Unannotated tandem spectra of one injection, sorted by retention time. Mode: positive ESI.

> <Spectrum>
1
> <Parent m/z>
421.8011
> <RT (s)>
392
m/z (Th) | relative abundance
----- | -----
413.2816 | 100.00
413.7827 | 66.46
410.8026 | 52.88
411.3022 | 40.67
329.1893 | 32.20
411.8020 | 31.86
419.2742 | 25.42
421.7955 | 20.68
177.1141 | 18.98
420.2848 | 15.93

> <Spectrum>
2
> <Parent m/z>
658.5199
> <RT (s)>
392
m/z (Th) | relative abundance
----- | -----
561.3964 | 100.00
641.4850 | 51.91
459.2740 | 39.23
309.1884 | 34.18
642.4850 | 31.66
460.2759 | 24.05
543.3881 | 23.41
482.3926 | 20.89
177.1160 | 20.25
221.1413 | 19.61

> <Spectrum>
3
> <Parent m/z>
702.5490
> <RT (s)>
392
m/z (Th) | relative abundance
----- | -----
685.5145 | 100.00
493.0955 | 29.99
686.5147 | 24.16
365.1360 | 22.49
379.7311 | 22.49
284.9431 | 20.83
597.4649 | 20.83
168.0228 | 20.00
288.1537 | 20.00
222.1429 | 19.17

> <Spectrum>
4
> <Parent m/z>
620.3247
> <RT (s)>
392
m/z (Th) | relative abundance
----- | -----
499.3618 | 100.00
500.3632 | 42.61
142.9380 | 33.48
131.0091 | 28.91
243.1207 | 26.39
265.1004 | 20.80
319.2228 | 20.80
283.1089 | 20.30
239.0890 | 19.79
107.0087 | 18.77

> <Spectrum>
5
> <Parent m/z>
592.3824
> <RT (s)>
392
m/z (Th) | relative abundance
----- | -----
512.4164 | 100.00
513.4222 | 60.55
495.3888 | 45.90
496.3982 | 18.71
221.1407 | 13.45
105.0312 | 12.57
133.0850 | 11.40
163.0766 | 10.82
177.1080 | 10.82
590.4369 | 9.65

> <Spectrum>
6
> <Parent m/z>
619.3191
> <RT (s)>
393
m/z (Th) | relative abundance
----- | -----
619.3101 | 100.00
499.3612 | 11.79
142.9381 | 6.65
539.4139 | 4.99
133.0872 | 4.41
319.2285 | 4.41
616.4976 | 3.90
540.4219 | 3.62
151.0338 | 2.82
317.7207 | 2.67

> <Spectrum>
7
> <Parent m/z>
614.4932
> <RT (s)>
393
m/z (Th) | relative abundance
----- | -----
614.4854 | 100.00
597.4561 | 46.73
598.4584 | 16.03
221.1391 | 15.49
533.3447 | 11.96
251.0857 | 10.05
483.2999 | 9.51
415.2582 | 8.42
539.4053 | 8.15
99.1204 | 7.61

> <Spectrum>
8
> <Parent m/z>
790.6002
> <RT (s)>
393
m/z (Th) | relative abundance
----- | -----
790.5886 | 100.00
774.5641 | 16.87
773.5591 | 14.39
729.5474 | 6.40
315.2858 | 5.86
309.1945 | 4.97
365.1292 | 4.97
640.8389 | 4.44
785.4964 | 4.26
133.0836 | 3.91

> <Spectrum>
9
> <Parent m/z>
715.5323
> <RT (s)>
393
m/z (Th) | relative abundance
----- | -----
177.1122 | 100.00
221.1389 | 89.33
133.0868 | 64.00
301.2756 | 59.33
257.2466 | 54.67
309.1931 | 46.00
265.1617 | 41.33
302.2753 | 39.33
175.1398 | 34.67
547.3242 | 34.00

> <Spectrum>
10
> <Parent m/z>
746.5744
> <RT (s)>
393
m/z (Th) | relative abundance
----- | -----
746.5637 | 100.00
729.5477 | 15.21
133.0841 | 6.82
371.2329 | 4.91
663.3283 | 4.44
664.3394 | 4.28
730.5436 | 4.28
157.1590 | 4.12
739.4584 | 3.96
269.2480 | 3.80

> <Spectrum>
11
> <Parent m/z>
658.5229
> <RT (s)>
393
m/z (Th) | relative abundance
----- | -----
561.3960 | 100.00
562.3991 | 42.73
641.4868 | 23.93
642.4931 | 20.80
577.3697 | 18.80
543.3867 | 17.37
177.1137 | 15.66
233.0719 | 12.25
189.0447 | 9.97
656.4799 | 9.68

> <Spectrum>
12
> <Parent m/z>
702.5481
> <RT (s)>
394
m/z (Th) | relative abundance
----- | -----
605.4219 | 100.00
606.4294 | 44.10
685.5106 | 32.70
365.1347 | 9.71
587.4110 | 9.49
271.2622 | 8.87
686.5113 | 8.44
133.0853 | 8.23
504.3059 | 8.23
315.2884 | 7.60

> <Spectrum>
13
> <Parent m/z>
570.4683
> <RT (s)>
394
m/z (Th) | relative abundance
----- | -----
553.4297 | 100.00
133.0877 | 50.00
221.1387 | 28.14
222.1488 | 24.48
239.1543 | 22.40
372.2281 | 20.32
265.1642 | 19.80
554.4293 | 17.19
315.2859 | 15.63
295.7083 | 15.11

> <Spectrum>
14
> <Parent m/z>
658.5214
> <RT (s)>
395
m/z (Th) | relative abundance
----- | -----
561.3951 | 100.00
641.4847 | 51.03
562.4002 | 26.30
543.3842 | 19.01
642.4879 | 18.49
459.2806 | 15.36
460.2816 | 14.85
133.0852 | 13.28
353.2116 | 11.46
277.0956 | 10.68

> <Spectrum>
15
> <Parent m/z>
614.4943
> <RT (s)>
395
m/z (Th) | relative abundance
----- | -----
614.4880 | 100.00
597.4581 | 36.79
598.4645 | 17.21
599.4589 | 12.03
265.1716 | 11.08
277.0978 | 10.61
415.2547 | 10.61
221.1421 | 10.38
399.3550 | 8.02
155.0996 | 7.07

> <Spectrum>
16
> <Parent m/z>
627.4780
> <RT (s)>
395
m/z (Th) | relative abundance
----- | -----
133.0866 | 100.00
177.1123 | 86.30
257.2466 | 75.20
301.2731 | 53.83
221.1390 | 50.86
459.2741 | 33.32
583.4317 | 32.46
213.2222 | 29.49
309.1882 | 25.20
460.2865 | 23.49

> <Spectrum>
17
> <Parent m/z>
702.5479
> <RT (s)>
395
m/z (Th) | relative abundance
----- | -----
605.4231 | 100.00
606.4250 | 28.44
587.4139 | 16.50
685.5085 | 15.81
607.4323 | 11.37
133.0863 | 8.18
621.3945 | 7.77
177.1127 | 7.07
251.0817 | 5.27
601.4675 | 5.27

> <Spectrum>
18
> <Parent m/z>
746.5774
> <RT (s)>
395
m/z (Th) | relative abundance
----- | -----
649.4496 | 100.00
650.4529 | 37.60
631.4448 | 14.00
729.5375 | 12.59
651.4568 | 11.70
730.5486 | 6.74
583.3925 | 6.56
731.5157 | 6.56
287.1892 | 6.20
731.5534 | 6.03

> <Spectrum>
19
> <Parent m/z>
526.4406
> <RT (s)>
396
m/z (Th) | relative abundance
----- | -----
509.4027 | 100.00
327.2023 | 44.48
510.4068 | 36.04
221.1380 | 22.42
133.0852 | 20.21
328.2049 | 17.65
265.1627 | 15.81
177.1127 | 13.23
511.4164 | 12.50
359.3132 | 12.13

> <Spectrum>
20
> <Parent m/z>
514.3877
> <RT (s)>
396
m/z (Th) | relative abundance
----- | -----
512.4159 | 100.00
495.3877 | 29.35
505.8602 | 27.15
506.3684 | 13.02
496.3935 | 10.83
133.0854 | 8.32
177.1125 | 8.16
508.3336 | 7.85
327.1966 | 7.69
507.3678 | 6.75

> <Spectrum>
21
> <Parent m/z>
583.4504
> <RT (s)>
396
m/z (Th) | relative abundance
----- | -----
583.4448 | 100.00
133.0860 | 95.80
177.1123 | 58.89
301.2742 | 48.10
257.2472 | 46.34
213.2228 | 46.00
415.2597 | 42.16
221.1380 | 37.99
169.1944 | 31.01
581.2422 | 25.10

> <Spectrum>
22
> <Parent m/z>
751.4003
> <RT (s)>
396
m/z (Th) | relative abundance
----- | -----
751.3901 | 100.00
631.4390 | 31.37
748.5670 | 18.70
747.5650 | 17.24
650.4540 | 16.42
651.4541 | 11.87
649.4566 | 11.71
632.4451 | 11.22
133.0863 | 9.92
749.5647 | 6.83

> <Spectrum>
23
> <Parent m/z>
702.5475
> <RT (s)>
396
m/z (Th) | relative abundance
----- | -----
605.4235 | 100.00
685.5131 | 42.62
606.4257 | 30.39
686.5137 | 16.10
163.0782 | 9.61
365.1354 | 9.35
221.1384 | 9.09
687.5193 | 8.83
177.1131 | 8.31
413.1939 | 7.79

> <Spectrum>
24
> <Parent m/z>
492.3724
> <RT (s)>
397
m/z (Th) | relative abundance
----- | -----
483.8524 | 100.00
484.3522 | 46.58
257.2417 | 31.05
484.8548 | 29.25
486.8288 | 28.15
486.3295 | 27.81
133.0862 | 26.34
392.7513 | 23.46
475.3401 | 22.74
393.2498 | 20.58

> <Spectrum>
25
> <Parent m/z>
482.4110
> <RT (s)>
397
m/z (Th) | relative abundance
----- | -----
465.3767 | 100.00
283.1747 | 36.74
482.4046 | 30.13
177.1116 | 22.60
133.0862 | 20.79
466.3827 | 20.79
175.1329 | 15.06
449.3337 | 12.35
384.7336 | 12.05
284.1772 | 10.54

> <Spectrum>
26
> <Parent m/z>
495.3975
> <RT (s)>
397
m/z (Th) | relative abundance
----- | -----
133.0861 | 100.00
177.1119 | 82.37
257.2476 | 42.29
327.2037 | 36.79
221.1380 | 30.18
169.1967 | 21.36
283.1760 | 19.82
111.1174 | 16.30
239.1503 | 16.30
213.2210 | 14.32

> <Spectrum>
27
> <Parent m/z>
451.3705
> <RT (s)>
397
m/z (Th) | relative abundance
----- | -----
133.0856 | 100.00
177.1124 | 49.41
283.1756 | 39.65
451.3665 | 39.65
221.1373 | 27.81
257.2488 | 27.51
169.1957 | 19.82
155.0996 | 17.75
144.0777 | 15.69
199.1252 | 13.90

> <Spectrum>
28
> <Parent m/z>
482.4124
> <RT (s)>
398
m/z (Th) | relative abundance
----- | -----
465.3807 | 100.00
283.1750 | 70.46
466.3839 | 29.57
177.1120 | 24.57
133.0875 | 18.81
284.1761 | 16.13
315.2926 | 15.55
467.3831 | 9.21
239.1489 | 8.06
221.1372 | 7.48

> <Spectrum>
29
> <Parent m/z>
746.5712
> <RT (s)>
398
m/z (Th) | relative abundance
----- | -----
746.5622 | 100.00
649.4467 | 15.15
729.5335 | 13.13
730.5408 | 9.70
353.2118 | 7.88
183.2075 | 7.68
744.5005 | 6.46
133.0854 | 6.26
631.4472 | 5.45
650.4510 | 5.25

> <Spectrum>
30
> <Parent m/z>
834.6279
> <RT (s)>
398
m/z (Th) | relative abundance
----- | -----
737.5007 | 100.00
817.5895 | 49.55
738.5069 | 38.89
485.2858 | 19.66
183.2081 | 14.95
133.0870 | 14.10
696.8978 | 13.25
751.5363 | 13.25
146.0954 | 12.39
499.3535 | 11.96

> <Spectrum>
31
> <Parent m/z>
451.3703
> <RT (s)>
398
m/z (Th) | relative abundance
----- | -----
133.0860 | 100.00
177.1125 | 67.24
451.3644 | 48.95
283.1759 | 37.82
257.2510 | 18.27
301.2764 | 15.33
169.1947 | 15.12
188.1045 | 14.92
213.2231 | 13.66
239.1511 | 11.55

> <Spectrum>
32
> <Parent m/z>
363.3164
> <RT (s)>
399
m/z (Th) | relative abundance
----- | -----
195.1218 | 100.00
133.0864 | 74.07
177.1132 | 46.44
164.0771 | 26.37
151.0970 | 23.85
125.1305 | 15.89
258.2609 | 13.39
257.2448 | 11.30
163.0764 | 10.04
196.1230 | 10.04

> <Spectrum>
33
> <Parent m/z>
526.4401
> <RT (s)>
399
m/z (Th) | relative abundance
----- | -----
509.4052 | 100.00
327.2021 | 59.62
510.4077 | 45.19
177.1121 | 30.49
133.0859 | 19.52
221.1371 | 19.52
271.2642 | 13.90
328.2074 | 13.90
315.2933 | 11.77
511.4002 | 11.77

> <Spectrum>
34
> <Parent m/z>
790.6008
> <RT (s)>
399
m/z (Th) | relative abundance
----- | -----
773.5558 | 100.00
693.4696 | 32.09
133.0862 | 24.68
177.1173 | 24.68
315.2812 | 24.68
774.5589 | 23.45
221.1352 | 22.84
485.2962 | 22.84
223.1546 | 19.75
135.9427 | 17.90

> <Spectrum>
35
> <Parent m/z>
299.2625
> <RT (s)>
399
m/z (Th) | relative abundance
----- | -----
297.2426 | 100.00
299.2587 | 14.40
257.2437 | 12.71
258.2540 | 12.15
263.2316 | 11.02
253.2532 | 10.74
233.2238 | 9.04
98.1063 | 7.34
165.1285 | 6.78
153.1276 | 5.93

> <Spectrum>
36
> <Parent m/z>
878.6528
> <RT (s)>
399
m/z (Th) | relative abundance
----- | -----
878.6398 | 100.00
781.5283 | 15.67
861.6110 | 11.16
177.1099 | 10.45
862.6185 | 8.31
227.2389 | 6.18
299.1027 | 5.94
316.3082 | 5.70
679.4161 | 5.46
763.5151 | 5.46

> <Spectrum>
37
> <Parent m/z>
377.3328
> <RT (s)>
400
m/z (Th) | relative abundance
----- | -----
363.3123 | 100.00
195.1229 | 48.34
133.0869 | 28.20
177.1108 | 19.04
319.2868 | 18.31
364.3267 | 14.28
257.2454 | 11.35
301.2762 | 9.89
119.0199 | 8.42
161.1241 | 7.69

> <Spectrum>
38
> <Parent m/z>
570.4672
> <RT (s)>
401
m/z (Th) | relative abundance
----- | -----
553.4311 | 100.00
371.2286 | 51.44
554.4326 | 27.04
177.1103 | 24.40
133.0867 | 17.32
555.4426 | 15.48
221.1371 | 13.91
315.2851 | 12.60
183.2121 | 9.97
272.2640 | 9.71

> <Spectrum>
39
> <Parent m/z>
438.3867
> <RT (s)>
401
m/z (Th) | relative abundance
----- | -----
421.3532 | 100.00
239.1493 | 60.01
422.3541 | 25.95
133.0860 | 13.33
423.3639 | 10.45
240.1559 | 9.19
271.2600 | 9.19
177.1187 | 8.47
415.2048 | 5.94
221.1404 | 5.22

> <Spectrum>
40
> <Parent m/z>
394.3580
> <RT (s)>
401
m/z (Th) | relative abundance
----- | -----
377.3245 | 100.00
195.1231 | 86.62
133.0864 | 37.40
378.3258 | 14.17
379.3351 | 14.17
196.1274 | 13.78
394.3548 | 13.39
177.1150 | 12.21
128.9871 | 10.63
107.0827 | 9.45

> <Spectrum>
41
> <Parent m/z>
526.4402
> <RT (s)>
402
m/z (Th) | relative abundance
----- | -----
509.4039 | 100.00
327.2042 | 45.56
133.0868 | 34.45
510.4067 | 34.25
177.1105 | 27.12
328.2044 | 13.46
221.1356 | 10.89
183.2079 | 8.72
315.2860 | 7.32
227.2387 | 6.93

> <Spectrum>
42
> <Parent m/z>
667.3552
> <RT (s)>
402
m/z (Th) | relative abundance
----- | -----
365.1353 | 100.00
664.4692 | 74.37
325.1979 | 56.98
665.4680 | 51.56
663.4659 | 51.27
366.1389 | 23.10
283.2629 | 20.25
326.2018 | 11.71
367.2747 | 10.76
344.2198 | 10.44

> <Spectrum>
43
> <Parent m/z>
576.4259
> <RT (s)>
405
m/z (Th) | relative abundance
----- | -----
283.2620 | 100.00
355.2771 | 51.92
181.0829 | 44.24
299.2056 | 44.24
338.1203 | 44.24
229.1398 | 42.30
331.1738 | 42.30
371.7844 | 42.30
557.5713 | 42.30
357.2360 | 40.38

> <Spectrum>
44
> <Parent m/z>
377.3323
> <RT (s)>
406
m/z (Th) | relative abundance
----- | -----
195.1231 | 100.00
133.0866 | 18.16
107.0709 | 10.20
177.1100 | 8.95
375.2898 | 7.96
338.1607 | 7.71
134.0915 | 6.71
213.0839 | 6.71
223.1426 | 6.22
254.0955 | 5.97

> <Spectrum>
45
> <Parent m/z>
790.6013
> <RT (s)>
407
m/z (Th) | relative abundance
----- | -----
773.5652 | 100.00
131.0728 | 60.29
371.2213 | 60.29
315.2897 | 57.35
774.5643 | 52.95
283.2631 | 50.00
457.2214 | 48.51
788.5120 | 45.56
124.0807 | 38.22
111.0776 | 35.29

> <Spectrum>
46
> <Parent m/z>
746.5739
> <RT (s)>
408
m/z (Th) | relative abundance
----- | -----
729.5367 | 100.00
133.0858 | 68.70
221.1398 | 46.11
730.5400 | 41.76
177.1080 | 31.32
547.3315 | 30.46
731.5258 | 29.57
283.2634 | 27.83
353.2194 | 27.83
596.7704 | 25.23

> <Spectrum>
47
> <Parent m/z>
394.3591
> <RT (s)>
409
m/z (Th) | relative abundance
----- | -----
195.1231 | 100.00
377.3249 | 93.90
133.0858 | 14.33
378.3300 | 14.33
183.2102 | 13.42
196.1247 | 10.52
177.1115 | 10.21
353.1739 | 7.62
379.3306 | 6.40
271.2589 | 5.18

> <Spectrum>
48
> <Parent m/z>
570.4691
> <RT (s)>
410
m/z (Th) | relative abundance
----- | -----
553.4308 | 100.00
371.2269 | 57.81
133.0863 | 34.92
554.4318 | 27.88
177.1107 | 17.70
183.2109 | 13.22
372.2281 | 10.79
221.1382 | 10.43
315.2871 | 8.00
195.1248 | 5.82

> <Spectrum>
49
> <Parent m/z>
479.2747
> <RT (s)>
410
m/z (Th) | relative abundance
----- | -----
283.1761 | 100.00
465.3776 | 55.96
466.3935 | 20.92
177.1127 | 14.94
195.1212 | 14.94
284.1743 | 14.14
399.3098 | 13.59
133.0859 | 10.05
113.1321 | 8.70
239.1518 | 8.42

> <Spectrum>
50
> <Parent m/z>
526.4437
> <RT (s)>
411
m/z (Th) | relative abundance
----- | -----
509.4045 | 100.00
327.2015 | 68.90
510.4079 | 39.36
133.0868 | 38.67
177.1132 | 17.74
328.2028 | 17.74
221.1392 | 17.22
271.2626 | 12.84
283.1730 | 11.32
511.4093 | 11.15

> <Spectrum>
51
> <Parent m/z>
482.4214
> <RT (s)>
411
m/z (Th) | relative abundance
----- | -----
283.1763 | 100.00
465.3781 | 95.90
177.1125 | 20.52
284.1806 | 19.42
466.3824 | 14.77
133.0875 | 10.13
183.2109 | 9.30
400.3137 | 8.48
399.3072 | 7.66
467.3868 | 6.70

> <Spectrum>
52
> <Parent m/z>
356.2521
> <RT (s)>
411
m/z (Th) | relative abundance
----- | -----
163.0773 | 100.00
259.2665 | 91.10
276.2820 | 73.30
125.0237 | 46.66
331.3161 | 46.66
340.2881 | 46.66
97.0471 | 44.44
282.0709 | 44.44
338.1935 | 44.44
113.1300 | 42.21

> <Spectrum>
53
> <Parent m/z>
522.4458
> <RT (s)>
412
m/z (Th) | relative abundance
----- | -----
327.2026 | 100.00
509.4054 | 94.87
145.1232 | 31.62
177.1099 | 20.00
489.3569 | 17.68
271.2630 | 14.88
315.2863 | 13.95
107.0868 | 12.56
143.1119 | 12.56
507.3746 | 12.09

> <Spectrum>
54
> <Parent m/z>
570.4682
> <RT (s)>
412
m/z (Th) | relative abundance
----- | -----
570.4597 | 100.00
553.4262 | 70.95
371.2231 | 27.51
554.4326 | 25.51
133.0864 | 19.19
177.1110 | 14.90
283.1742 | 13.64
183.2086 | 10.10
568.4350 | 8.84
526.2372 | 8.33

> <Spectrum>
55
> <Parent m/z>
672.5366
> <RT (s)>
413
m/z (Th) | relative abundance
----- | -----
173.1529 | 100.00
655.4973 | 77.31
175.1364 | 42.00
656.5057 | 40.66
233.1767 | 38.65
232.1954 | 37.32
231.1966 | 36.68
115.1113 | 32.66
117.0895 | 18.00
144.0765 | 16.67

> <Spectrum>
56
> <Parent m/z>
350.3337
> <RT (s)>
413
m/z (Th) | relative abundance
----- | -----
151.0962 | 100.00
133.0860 | 23.43
333.2982 | 18.69
152.0989 | 9.91
183.2106 | 7.21
334.2992 | 7.21
332.2657 | 6.76
142.1713 | 6.30
107.0662 | 5.40
193.0761 | 5.18

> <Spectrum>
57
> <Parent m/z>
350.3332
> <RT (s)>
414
m/z (Th) | relative abundance
----- | -----
151.0960 | 100.00
333.2973 | 26.12
133.0859 | 17.14
183.2101 | 15.17
149.1315 | 10.39
331.2608 | 8.99
334.3024 | 8.71
152.0990 | 8.43
113.1320 | 6.74
127.1422 | 6.74

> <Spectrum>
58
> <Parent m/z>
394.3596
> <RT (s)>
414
m/z (Th) | relative abundance
----- | -----
195.1234 | 100.00
377.3256 | 78.03
133.0878 | 32.23
196.1256 | 21.42
378.3291 | 21.42
379.3303 | 11.15
177.1127 | 10.63
183.2103 | 6.62
151.0975 | 6.45
197.1253 | 4.88

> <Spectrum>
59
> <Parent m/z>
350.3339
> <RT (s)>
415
m/z (Th) | relative abundance
----- | -----
151.0967 | 100.00
133.0870 | 18.16
333.3010 | 17.99
152.0981 | 11.71
331.2662 | 5.26
337.1560 | 4.92
183.2098 | 4.41
323.2263 | 4.41
101.0596 | 4.24
141.1676 | 4.07

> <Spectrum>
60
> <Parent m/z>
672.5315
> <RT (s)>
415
m/z (Th) | relative abundance
----- | -----
672.5240 | 100.00
655.4947 | 20.15
173.1528 | 17.83
231.1929 | 15.11
289.2381 | 14.73
233.1721 | 13.95
255.2331 | 12.79
371.2748 | 12.40
191.1638 | 10.47
349.2592 | 10.08

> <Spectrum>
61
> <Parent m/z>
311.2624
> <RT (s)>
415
m/z (Th) | relative abundance
----- | -----
309.1357 | 100.00
223.2079 | 56.84
111.1174 | 50.00
182.0071 | 50.00
185.1561 | 45.47
234.9119 | 45.47
308.9053 | 45.47
147.1136 | 43.20
161.1342 | 43.20
177.1609 | 43.20

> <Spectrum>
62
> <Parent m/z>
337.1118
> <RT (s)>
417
m/z (Th) | relative abundance
----- | -----
152.1181 | 100.00
320.1740 | 85.71
229.1971 | 82.17
277.2169 | 82.17
100.0767 | 78.57
321.2777 | 75.03
133.0903 | 71.43
305.2115 | 71.43
334.2782 | 71.43
335.2361 | 71.43

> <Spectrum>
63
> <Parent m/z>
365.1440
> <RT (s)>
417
m/z (Th) | relative abundance
----- | -----
251.0458 | 100.00
339.1629 | 92.53
321.1552 | 79.44
303.1471 | 69.14
285.1381 | 57.02
319.1550 | 38.31
337.1795 | 33.64
304.1499 | 32.70
344.1677 | 31.77
243.0986 | 29.90

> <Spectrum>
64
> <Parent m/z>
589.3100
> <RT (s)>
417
m/z (Th) | relative abundance
----- | -----
142.9369 | 100.00
282.1259 | 85.07
569.3716 | 70.15
587.3596 | 70.15
546.3535 | 66.68
286.1829 | 62.10
469.3492 | 59.80
551.3608 | 59.80
485.3534 | 51.76
267.1592 | 46.00

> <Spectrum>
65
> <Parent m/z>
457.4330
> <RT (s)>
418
m/z (Th) | relative abundance
----- | -----
211.2054 | 100.00
229.2166 | 73.88
455.3105 | 33.72
247.2276 | 27.27
109.1015 | 23.49
230.2197 | 15.15
421.3432 | 13.26
137.1353 | 11.36
141.1681 | 9.47
97.1078 | 9.09

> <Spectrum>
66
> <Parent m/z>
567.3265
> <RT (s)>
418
m/z (Th) | relative abundance
----- | -----
487.3617 | 100.00
488.3650 | 35.16
553.4294 | 17.58
371.2273 | 13.77
489.3658 | 10.11
565.3705 | 8.62
281.1183 | 5.97
465.3765 | 5.31
546.3636 | 4.97
212.2171 | 4.64

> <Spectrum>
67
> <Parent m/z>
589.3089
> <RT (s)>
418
m/z (Th) | relative abundance
----- | -----
142.9390 | 100.00
569.3799 | 82.21
282.1271 | 76.71
546.3613 | 76.71
551.3641 | 65.74
380.8091 | 63.01
380.3035 | 60.28
371.3018 | 58.92
151.0337 | 57.56
243.1246 | 57.56

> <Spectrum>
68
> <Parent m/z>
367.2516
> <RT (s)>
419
m/z (Th) | relative abundance
----- | -----
365.1367 | 100.00
301.1429 | 6.11
223.1349 | 5.42
321.1630 | 5.42
340.1746 | 5.42
365.2041 | 5.28
305.1347 | 4.72
282.1224 | 4.44
328.1671 | 4.44
178.9650 | 3.89

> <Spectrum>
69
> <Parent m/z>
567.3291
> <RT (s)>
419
m/z (Th) | relative abundance
----- | -----
487.3611 | 100.00
488.3618 | 33.54
553.4340 | 19.96
565.3681 | 13.38
371.2270 | 12.52
528.3516 | 11.46
489.3741 | 11.25
317.7171 | 6.79
546.3543 | 6.58
211.1469 | 5.73

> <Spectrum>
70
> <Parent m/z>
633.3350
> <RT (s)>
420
m/z (Th) | relative abundance
----- | -----
633.3258 | 100.00
631.2360 | 14.39
631.4167 | 14.39
630.2419 | 13.50
513.3766 | 13.32
239.0858 | 7.64
142.9391 | 6.93
243.1493 | 4.97
353.2641 | 4.79
392.2732 | 4.79

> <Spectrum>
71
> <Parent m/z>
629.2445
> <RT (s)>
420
m/z (Th) | relative abundance
----- | -----
513.3773 | 100.00
163.0751 | 75.45
311.2581 | 67.91
627.3096 | 58.47
141.1162 | 54.72
455.3670 | 54.72
107.0437 | 49.06
107.0869 | 47.15
163.1011 | 47.15
414.2657 | 47.15

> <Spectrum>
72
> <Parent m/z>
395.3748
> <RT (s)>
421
m/z (Th) | relative abundance
----- | -----
377.3257 | 100.00
195.1233 | 80.95
378.3307 | 49.35
133.0872 | 31.88
177.1141 | 24.93
145.1015 | 21.34
159.1176 | 13.88
157.0996 | 12.34
178.1115 | 11.31
163.1493 | 11.06

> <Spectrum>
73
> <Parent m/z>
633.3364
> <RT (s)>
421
m/z (Th) | relative abundance
----- | -----
513.3763 | 100.00
625.4003 | 73.40
133.0855 | 70.88
622.9398 | 60.76
623.4373 | 58.23
525.3239 | 54.41
630.2246 | 45.59
221.1415 | 40.50
625.9194 | 40.50
631.4341 | 39.24

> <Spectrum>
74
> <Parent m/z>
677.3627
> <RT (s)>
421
m/z (Th) | relative abundance
----- | -----
677.3552 | 100.00
365.1320 | 42.11
557.4028 | 31.52
337.1055 | 23.29
558.4139 | 19.52
675.4493 | 15.06
366.1376 | 9.59
142.9409 | 9.25
98.9786 | 8.91
577.4078 | 8.56

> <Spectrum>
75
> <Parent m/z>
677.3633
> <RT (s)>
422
m/z (Th) | relative abundance
----- | -----
557.4004 | 100.00
365.1374 | 95.05
558.4084 | 66.34
337.1029 | 38.61
177.1133 | 36.63
631.3819 | 30.69
382.2224 | 25.74
675.4081 | 25.74
243.1165 | 24.75
221.1385 | 23.76

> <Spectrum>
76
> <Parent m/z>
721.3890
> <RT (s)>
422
m/z (Th) | relative abundance
----- | -----
721.3813 | 100.00
601.4279 | 22.29
339.9764 | 12.10
619.4420 | 11.79
287.1454 | 10.51
602.4325 | 9.88
281.1100 | 7.96
329.2231 | 7.96
546.4125 | 7.96
267.1542 | 7.64

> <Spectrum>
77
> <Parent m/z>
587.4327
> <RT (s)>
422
m/z (Th) | relative abundance
----- | -----
587.4258 | 100.00
578.9140 | 20.52
133.0858 | 11.56
581.9001 | 11.27
579.4091 | 10.69
124.0851 | 8.09
91.0781 | 7.51
272.1820 | 7.23
151.0948 | 6.93
449.2106 | 6.93

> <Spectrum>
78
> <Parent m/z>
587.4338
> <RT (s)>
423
m/z (Th) | relative abundance
----- | -----
578.9140 | 100.00
579.4308 | 48.16
133.0889 | 44.54
581.8893 | 31.81
333.1851 | 29.09
359.2908 | 29.09
584.4194 | 28.17
166.0904 | 27.27
177.1161 | 26.35
317.2530 | 23.63

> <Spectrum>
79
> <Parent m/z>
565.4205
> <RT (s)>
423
m/z (Th) | relative abundance
----- | -----
557.4050 | 100.00
556.9022 | 97.89
559.3767 | 37.89
124.0785 | 34.72
516.8514 | 34.72
274.1701 | 33.69
133.0870 | 27.36
309.2585 | 27.36
149.1316 | 26.31
221.1329 | 26.31

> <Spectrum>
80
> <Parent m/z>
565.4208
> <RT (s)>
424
m/z (Th) | relative abundance
----- | -----
565.4141 | 100.00
557.3968 | 31.54
556.8953 | 28.61
133.0873 | 14.67
563.3411 | 14.18
559.3807 | 12.96
557.9001 | 12.72
558.3980 | 11.74
221.1306 | 8.07
365.9919 | 6.36

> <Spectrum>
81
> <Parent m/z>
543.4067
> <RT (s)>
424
m/z (Th) | relative abundance
----- | -----
535.3828 | 100.00
534.8872 | 55.33
133.0855 | 42.25
535.8804 | 41.67
537.3599 | 35.10
124.0818 | 27.37
510.0099 | 24.41
458.7758 | 19.63
146.0929 | 19.04
507.2775 | 18.45

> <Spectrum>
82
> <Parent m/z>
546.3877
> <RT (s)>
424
m/z (Th) | relative abundance
----- | -----
543.3967 | 100.00
543.9000 | 86.86
535.3864 | 59.09
544.3992 | 47.48
133.0841 | 45.95
534.8843 | 43.43
535.8905 | 36.37
537.8673 | 31.31
221.1336 | 26.26
537.3615 | 21.72

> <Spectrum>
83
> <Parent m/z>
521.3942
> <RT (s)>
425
m/z (Th) | relative abundance
----- | -----
512.8719 | 100.00
513.3698 | 70.84
515.3527 | 36.27
515.8531 | 35.60
513.8762 | 26.45
177.1118 | 17.97
414.7567 | 14.58
519.3619 | 14.58
406.2493 | 14.23
117.0930 | 13.90

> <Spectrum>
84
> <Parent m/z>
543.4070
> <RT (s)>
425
m/z (Th) | relative abundance
----- | -----
534.8844 | 100.00
535.3839 | 66.44
540.4066 | 31.34
133.0869 | 29.85
496.3588 | 29.11
497.3293 | 21.65
109.1021 | 20.90
325.2720 | 20.90
535.8854 | 20.15
246.0502 | 19.40

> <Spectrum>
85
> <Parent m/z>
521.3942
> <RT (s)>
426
m/z (Th) | relative abundance
----- | -----
512.8703 | 100.00
513.3715 | 74.77
515.3491 | 56.31
513.8760 | 26.48
133.0859 | 19.32
327.7673 | 15.54
504.8551 | 15.54
414.7604 | 15.13
504.3613 | 13.86
482.1792 | 13.44

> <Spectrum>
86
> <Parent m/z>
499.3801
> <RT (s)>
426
m/z (Th) | relative abundance
----- | -----
499.3729 | 100.00
490.8569 | 68.85
493.3367 | 30.35
491.3636 | 25.93
497.3631 | 22.51
133.0851 | 16.31
493.8405 | 15.33
491.8557 | 13.21
421.1915 | 11.42
393.2450 | 10.60

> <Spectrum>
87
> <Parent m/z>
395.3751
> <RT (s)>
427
m/z (Th) | relative abundance
----- | -----
145.1011 | 100.00
133.1017 | 49.29
159.1181 | 44.73
213.1638 | 34.23
275.2724 | 34.23
111.1174 | 31.03
255.2095 | 29.67
129.0670 | 28.76
107.0860 | 27.40
173.1342 | 27.40

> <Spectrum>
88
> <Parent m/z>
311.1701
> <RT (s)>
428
m/z (Th) | relative abundance
----- | -----
161.0969 | 100.00
135.0441 | 46.55
177.0563 | 29.09
118.0796 | 16.93
105.0688 | 15.87
146.0744 | 14.29
157.1191 | 13.75
193.1647 | 13.75
117.0686 | 13.23
189.1187 | 13.23

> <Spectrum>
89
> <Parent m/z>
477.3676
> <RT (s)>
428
m/z (Th) | relative abundance
----- | -----
468.8445 | 100.00
469.3459 | 42.19
471.3220 | 33.33
370.7365 | 13.56
471.8318 | 13.37
472.3208 | 11.68
133.0836 | 10.36
469.8448 | 10.17
362.7330 | 9.61
327.7629 | 9.04

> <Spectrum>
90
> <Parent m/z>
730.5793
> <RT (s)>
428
m/z (Th) | relative abundance
----- | -----
173.1548 | 100.00
231.1947 | 78.02
713.5465 | 75.80
115.1125 | 68.11
714.5364 | 54.93
117.0916 | 43.96
125.0978 | 41.75
405.3255 | 35.16
407.3027 | 34.05
189.1488 | 27.46

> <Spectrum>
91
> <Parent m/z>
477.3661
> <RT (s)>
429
m/z (Th) | relative abundance
----- | -----
468.8432 | 100.00
469.3451 | 80.91
477.3596 | 78.37
471.3251 | 58.98
471.8232 | 27.81
469.8422 | 24.16
373.2088 | 22.19
362.2204 | 17.70
296.1920 | 13.21
177.1092 | 12.36

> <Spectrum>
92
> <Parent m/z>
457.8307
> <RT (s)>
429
m/z (Th) | relative abundance
----- | -----
449.3087 | 100.00
446.8360 | 99.27
449.8138 | 89.21
447.3348 | 84.38
457.8244 | 78.08
455.3412 | 34.20
447.8342 | 33.84
450.3107 | 33.84
133.0850 | 26.03
340.2076 | 24.54

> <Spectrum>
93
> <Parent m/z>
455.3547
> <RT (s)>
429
m/z (Th) | relative abundance
----- | -----
446.8326 | 100.00
447.3324 | 57.96
449.3111 | 52.34
447.8339 | 19.78
449.8107 | 16.86
450.3064 | 15.95
351.2036 | 15.73
133.0858 | 13.93
340.2132 | 12.59
421.2385 | 11.91

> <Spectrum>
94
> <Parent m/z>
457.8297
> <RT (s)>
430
m/z (Th) | relative abundance
----- | -----
457.8237 | 100.00
449.3098 | 84.03
446.8318 | 71.63
447.3317 | 46.14
351.2004 | 29.64
455.3444 | 29.64
449.8096 | 27.32
285.2853 | 15.72
447.8368 | 14.69
455.8472 | 12.89

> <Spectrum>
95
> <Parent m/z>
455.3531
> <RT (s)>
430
m/z (Th) | relative abundance
----- | -----
446.8310 | 100.00
447.3317 | 52.20
449.3080 | 27.37
447.8314 | 22.27
348.7194 | 21.53
351.1932 | 20.07
438.3149 | 18.25
448.3327 | 16.42
133.0842 | 15.70
175.0161 | 14.97

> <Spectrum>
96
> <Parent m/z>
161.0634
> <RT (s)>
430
m/z (Th) | relative abundance
----- | -----
161.0595 | 100.00
133.0653 | 56.69
105.0337 | 30.22
118.0415 | 11.92
134.0675 | 9.88
90.0500 | 6.10
103.0540 | 5.81
119.0448 | 4.36

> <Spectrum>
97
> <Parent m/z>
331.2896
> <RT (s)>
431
m/z (Th) | relative abundance
----- | -----
149.0603 | 100.00
313.2733 | 68.90
239.2381 | 55.52
111.1167 | 19.69
109.0985 | 16.93
275.2527 | 15.36
314.2746 | 13.78
311.1823 | 13.39
240.2427 | 11.81
155.1847 | 10.63

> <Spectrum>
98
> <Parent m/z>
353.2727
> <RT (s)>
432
m/z (Th) | relative abundance
----- | -----
311.1981 | 100.00
351.2483 | 97.21
199.0291 | 94.42
331.1834 | 94.42
196.0159 | 91.63
227.0590 | 80.53
219.0291 | 77.74
174.9976 | 72.23
193.0070 | 66.64
315.2374 | 66.64

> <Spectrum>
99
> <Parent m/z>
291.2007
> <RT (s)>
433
m/z (Th) | relative abundance
----- | -----
161.0598 | 100.00
179.0705 | 50.20
133.0656 | 16.21
162.0620 | 9.47
180.0756 | 5.93
118.0424 | 5.29
103.0529 | 3.43
89.0367 | 2.50
134.0680 | 2.38

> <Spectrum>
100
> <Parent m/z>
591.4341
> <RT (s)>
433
m/z (Th) | relative abundance
----- | -----
411.3627 | 100.00
412.3657 | 46.36
304.2621 | 17.83
429.3731 | 12.56
301.2104 | 9.05
430.3733 | 8.67
413.3727 | 7.54
399.2427 | 7.16
161.0947 | 5.15
305.2649 | 4.90

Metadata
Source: Homo sapiens
Instrument: maXis
Material: skin swab
Project: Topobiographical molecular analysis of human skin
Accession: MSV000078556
